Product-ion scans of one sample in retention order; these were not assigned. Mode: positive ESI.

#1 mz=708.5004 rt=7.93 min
strong (>30%): 708.500
medium (5-30%): 355.286
weak (<5%): 705.468

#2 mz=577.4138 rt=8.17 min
strong (>30%): 397.349 398.352 575.416
medium (5-30%): 285.174 303.185
weak (<5%): 399.355 415.358

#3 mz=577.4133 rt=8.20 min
strong (>30%): 397.348 575.416
medium (5-30%): 285.176 303.187 321.196 398.354 399.356
weak (<5%): 267.166

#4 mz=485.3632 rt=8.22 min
strong (>30%): 485.357
medium (5-30%): 107.085 165.093 189.165 469.337 483.332

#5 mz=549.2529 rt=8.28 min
strong (>30%): 546.410 549.253
medium (5-30%): 521.257 522.259 547.412
weak (<5%): 461.207

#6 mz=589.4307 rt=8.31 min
strong (>30%): 589.432
medium (5-30%): 409.351 410.359 587.419
weak (<5%): 411.364 511.286 531.295

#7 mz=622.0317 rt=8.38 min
strong (>30%): 622.032
medium (5-30%): 540.008
weak (<5%): 269.940 289.943 331.956 333.950 351.961 353.957 393.973 413.980 415.975 455.989 457.986 475.994 477.990 478.988 541.010 558.019

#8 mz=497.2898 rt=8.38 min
strong (>30%): 497.291
medium (5-30%): 154.084 155.010 168.038 477.337 495.346
weak (<5%): 478.338

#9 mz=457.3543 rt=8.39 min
strong (>30%): 457.352
medium (5-30%): 123.119 175.148 245.227 313.210 421.349 439.361
weak (<5%): 135.082 203.106 203.144

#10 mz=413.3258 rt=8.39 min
strong (>30%): 413.326
medium (5-30%): 151.077 165.091 331.219
weak (<5%): 157.103 205.123 313.206 393.354 411.358

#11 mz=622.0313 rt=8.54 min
strong (>30%): 622.031
medium (5-30%): 540.008
weak (<5%): 289.943 331.955 351.961 353.957 393.972 395.968 413.978 415.974 455.989 457.983 475.995 477.991 478.990 541.010 558.018 559.019

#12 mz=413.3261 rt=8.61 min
strong (>30%): 413.327
medium (5-30%): 95.085 121.102 133.104 135.118 137.060 172.060 353.172

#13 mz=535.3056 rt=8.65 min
strong (>30%): 535.303
medium (5-30%): 147.119 164.005 251.048 307.110 311.216 363.172 444.376 533.344

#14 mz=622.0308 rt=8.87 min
strong (>30%): 622.030
medium (5-30%): 477.990 540.007
weak (<5%): 289.942 291.938 331.955 351.961 353.955 393.971 413.978 415.974 455.988 457.985 475.994 478.986 541.011 558.017 559.021

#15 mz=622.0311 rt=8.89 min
strong (>30%): 622.031
medium (5-30%): 540.009
weak (<5%): 289.944 331.954 333.949 351.962 393.972 413.978 415.973 455.989 457.985 475.995 477.990 478.990 541.011 558.018 559.023

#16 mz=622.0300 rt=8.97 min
strong (>30%): 622.030
medium (5-30%): 540.007
weak (<5%): 289.943 291.939 331.954 351.959 393.971 413.976 415.973 455.988 457.983 475.994 477.990 478.990 541.009 558.018 559.021

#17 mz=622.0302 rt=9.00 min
strong (>30%): 622.030
medium (5-30%): 540.006
weak (<5%): 289.943 291.938 331.955 351.961 393.970 395.965 413.978 415.972 455.987 457.985 475.994 477.989 478.991 541.009 558.017 559.022

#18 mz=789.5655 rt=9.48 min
strong (>30%): 789.565
weak (<5%): 184.070 357.278 358.281 397.271 398.275 405.299 406.302 415.283 416.288 605.554 606.553 787.540

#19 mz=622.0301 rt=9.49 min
strong (>30%): 622.030
medium (5-30%): 540.007
weak (<5%): 269.937 287.947 289.944 331.954 351.961 353.956 393.970 413.977 415.974 455.989 457.984 475.994 477.990 478.987 541.009 558.018

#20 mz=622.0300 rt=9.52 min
strong (>30%): 622.030
medium (5-30%): 540.007
weak (<5%): 289.943 329.956 331.953 351.960 353.954 373.964 393.972 413.978 415.973 455.989 457.987 475.994 477.990 541.008 558.017 559.019

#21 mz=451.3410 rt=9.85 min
strong (>30%): 451.341
medium (5-30%): 449.344

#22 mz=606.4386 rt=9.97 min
strong (>30%): 276.158 322.166
medium (5-30%): 165.093 216.134 217.122 304.155 323.169 334.242 388.281 434.293 435.291 546.423 603.409 606.437
weak (<5%): 148.075 235.136 277.164 389.285

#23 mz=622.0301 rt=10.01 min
strong (>30%): 622.030
medium (5-30%): 540.007
weak (<5%): 289.943 291.939 331.954 351.960 353.955 393.970 413.977 415.973 455.989 457.984 475.995 477.991 541.010 558.018 559.019 619.493

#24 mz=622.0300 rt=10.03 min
strong (>30%): 622.030
medium (5-30%): 477.990 540.007
weak (<5%): 269.938 289.944 331.953 351.960 353.956 393.970 395.966 413.977 415.973 455.988 457.983 475.994 541.009 558.018 559.021

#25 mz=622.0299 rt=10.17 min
strong (>30%): 622.030
medium (5-30%): 540.006
weak (<5%): 247.242 289.942 331.954 351.960 353.955 393.971 413.977 415.973 455.988 457.983 475.994 477.989 478.990 541.009 558.018 559.021

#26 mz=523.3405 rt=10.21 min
strong (>30%): 523.341
medium (5-30%): 521.404
weak (<5%): 149.094

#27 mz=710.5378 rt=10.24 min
strong (>30%): 309.258 337.253 355.263 430.297
medium (5-30%): 145.101 149.132 199.148 201.164 215.180 227.142 245.154 310.262 319.242 338.256 356.267 412.286 413.287 431.299

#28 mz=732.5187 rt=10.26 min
strong (>30%): 732.519
weak (<5%): 357.279 452.275 454.297 589.515 729.523 730.516

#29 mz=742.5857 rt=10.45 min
strong (>30%): 239.096 262.253 299.062 359.029
medium (5-30%): 149.044 167.056 225.044 250.251 263.256 280.262 281.053 300.061 355.070 360.033 415.034 416.038 544.509 562.519

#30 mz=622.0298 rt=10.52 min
strong (>30%): 622.030
medium (5-30%): 540.007
weak (<5%): 289.944 291.940 329.958 331.954 351.961 353.955 393.972 413.977 415.972 455.989 457.985 475.995 477.990 541.008 558.018 559.021

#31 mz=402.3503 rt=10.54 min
strong (>30%): 137.059 138.067 177.091 402.350
medium (5-30%): 136.051 149.058 150.068 163.075 178.095 191.107
weak (<5%): 109.066 149.094

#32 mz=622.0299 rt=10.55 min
strong (>30%): 622.030
medium (5-30%): 540.007
weak (<5%): 289.943 290.928 331.954 351.960 353.956 393.971 413.976 415.974 455.989 457.985 475.994 477.990 478.989 541.011 558.017 559.017

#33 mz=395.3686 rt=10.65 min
strong (>30%): 105.071 107.045 109.101 123.115 125.134 131.083 133.100 135.114 143.085 145.103 147.118 149.130 159.115 227.145 271.209

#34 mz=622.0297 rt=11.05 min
strong (>30%): 622.030
medium (5-30%): 540.007
weak (<5%): 331.954 351.960 393.970 413.978 415.972 455.989 457.986 475.995 477.989 478.990 541.008 558.017 559.024

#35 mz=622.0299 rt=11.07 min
strong (>30%): 622.030
medium (5-30%): 540.007
weak (<5%): 269.935 287.949 289.942 331.954 351.959 373.965 393.971 413.979 415.972 455.988 457.985 475.995 477.990 478.988 541.011 558.017

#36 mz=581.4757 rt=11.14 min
strong (>30%): 581.475
medium (5-30%): 262.254 418.252 474.318 558.019
weak (<5%): 264.265 327.247 362.189 530.378

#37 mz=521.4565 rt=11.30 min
strong (>30%): 264.269
medium (5-30%): 135.118 252.271 259.129 265.270 282.279 283.282 521.455
weak (<5%): 225.042

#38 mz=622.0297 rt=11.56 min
strong (>30%): 622.030
medium (5-30%): 540.006
weak (<5%): 331.955 351.959 353.954 393.971 413.977 415.971 455.989 457.983 475.994 477.990 478.992 541.010 558.017 559.019

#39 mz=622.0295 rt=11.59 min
strong (>30%): 622.030
medium (5-30%): 540.006
weak (<5%): 289.945 331.953 351.960 353.955 393.970 413.977 415.972 455.987 457.983 475.993 477.990 478.989 541.009 558.017 559.022

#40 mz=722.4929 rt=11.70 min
strong (>30%): 495.267 551.329 552.334 607.392 608.396 663.455
medium (5-30%): 439.203 496.271 553.338 609.401 664.458 665.463
weak (<5%): 497.275

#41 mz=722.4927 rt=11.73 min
strong (>30%): 495.267 551.330 552.334 607.392 608.396 663.455
medium (5-30%): 439.204 496.270 553.336 609.399 664.459 665.464
weak (<5%): 440.209 497.275

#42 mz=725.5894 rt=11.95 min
strong (>30%): 725.591
medium (5-30%): 440.379 723.573
weak (<5%): 521.459

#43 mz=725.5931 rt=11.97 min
strong (>30%): 725.590
medium (5-30%): 383.315 465.398 521.456
weak (<5%): 127.107 165.092

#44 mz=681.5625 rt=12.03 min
strong (>30%): 681.566
weak (<5%): 339.288 383.318

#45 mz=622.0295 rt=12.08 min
strong (>30%): 622.029
medium (5-30%): 540.006
weak (<5%): 287.947 289.941 331.955 333.949 351.961 353.955 393.971 413.978 415.973 455.986 457.983 475.994 477.989 478.992 541.010 558.017

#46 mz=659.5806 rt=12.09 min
strong (>30%): 283.263
medium (5-30%): 284.268
weak (<5%): 285.267

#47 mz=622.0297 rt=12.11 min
strong (>30%): 622.029
medium (5-30%): 540.006
weak (<5%): 289.944 331.953 351.960 353.955 393.970 395.966 413.978 415.973 455.988 457.983 475.994 477.990 478.988 541.009 558.017 559.023

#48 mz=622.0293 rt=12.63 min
strong (>30%): 622.029
medium (5-30%): 540.006
weak (<5%): 289.941 331.955 351.962 353.953 393.970 395.968 413.977 415.975 455.989 457.983 475.994 477.990 541.007 558.017 559.021 619.529

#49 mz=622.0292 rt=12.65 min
strong (>30%): 622.029
medium (5-30%): 540.007
weak (<5%): 289.943 331.953 333.949 351.960 393.971 413.975 415.974 455.989 457.984 475.994 477.989 478.987 541.009 558.017 559.019 619.527

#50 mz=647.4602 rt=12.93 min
strong (>30%): 647.460
medium (5-30%): 147.117 264.269 291.114 347.179 441.292 442.299

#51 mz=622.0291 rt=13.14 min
strong (>30%): 622.029
medium (5-30%): 477.984 540.006
weak (<5%): 291.939 311.949 331.953 349.966 351.958 353.951 373.964 393.969 413.981 415.970 455.987 475.996 478.980 541.005 558.013

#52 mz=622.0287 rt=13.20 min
strong (>30%): 622.029
medium (5-30%): 540.007
weak (<5%): 289.945 331.955 351.958 353.956 393.971 395.965 413.975 415.972 455.986 457.982 475.994 477.989 478.986 541.007 558.015 559.023

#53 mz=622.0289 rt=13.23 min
strong (>30%): 622.029
medium (5-30%): 540.006
weak (<5%): 269.936 287.948 289.942 331.953 351.959 353.958 393.970 413.977 415.971 455.987 457.984 475.993 477.989 478.985 541.009 558.016

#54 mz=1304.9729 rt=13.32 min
strong (>30%): 701.960 703.960
medium (5-30%): 622.025 681.965 702.962 704.959 711.957 1304.975
weak (<5%): 705.986

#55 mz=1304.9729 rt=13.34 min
strong (>30%): 701.961 703.961
medium (5-30%): 622.022 702.964 704.975 711.953 1304.965

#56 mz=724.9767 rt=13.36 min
strong (>30%): 701.961 703.960
medium (5-30%): 582.014 602.019 622.025 681.951 683.955 702.961 704.962 711.959 713.948 724.973
weak (<5%): 637.948

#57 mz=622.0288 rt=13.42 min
strong (>30%): 622.029
medium (5-30%): 540.006
weak (<5%): 289.941 291.938 331.954 351.961 353.957 393.971 413.976 415.972 455.988 457.983 475.993 477.989 478.988 541.010 558.017 559.018

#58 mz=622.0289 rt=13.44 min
strong (>30%): 622.029
medium (5-30%): 540.005
weak (<5%): 269.936 289.941 291.938 331.953 351.961 353.956 393.971 413.977 415.971 455.986 457.982 475.994 477.989 541.008 558.017 559.020

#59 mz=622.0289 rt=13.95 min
strong (>30%): 622.029
medium (5-30%): 540.006
weak (<5%): 289.940 291.939 331.954 351.959 353.955 393.970 413.976 415.971 455.987 457.983 475.994 477.988 478.989 541.008 558.018 559.019

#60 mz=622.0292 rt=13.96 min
strong (>30%): 622.029
medium (5-30%): 540.006
weak (<5%): 269.937 287.945 289.942 331.953 351.960 353.955 393.970 413.977 415.972 455.987 457.983 475.995 477.988 541.009 558.017 559.019

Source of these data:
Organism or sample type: Homo sapiens
Instrument: maXis
Study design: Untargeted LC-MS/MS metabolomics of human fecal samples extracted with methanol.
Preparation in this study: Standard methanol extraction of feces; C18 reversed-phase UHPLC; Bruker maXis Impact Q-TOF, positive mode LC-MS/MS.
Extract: methanol
Method: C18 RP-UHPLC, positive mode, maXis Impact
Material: feces
Dataset: DDW fecal samples
Accession: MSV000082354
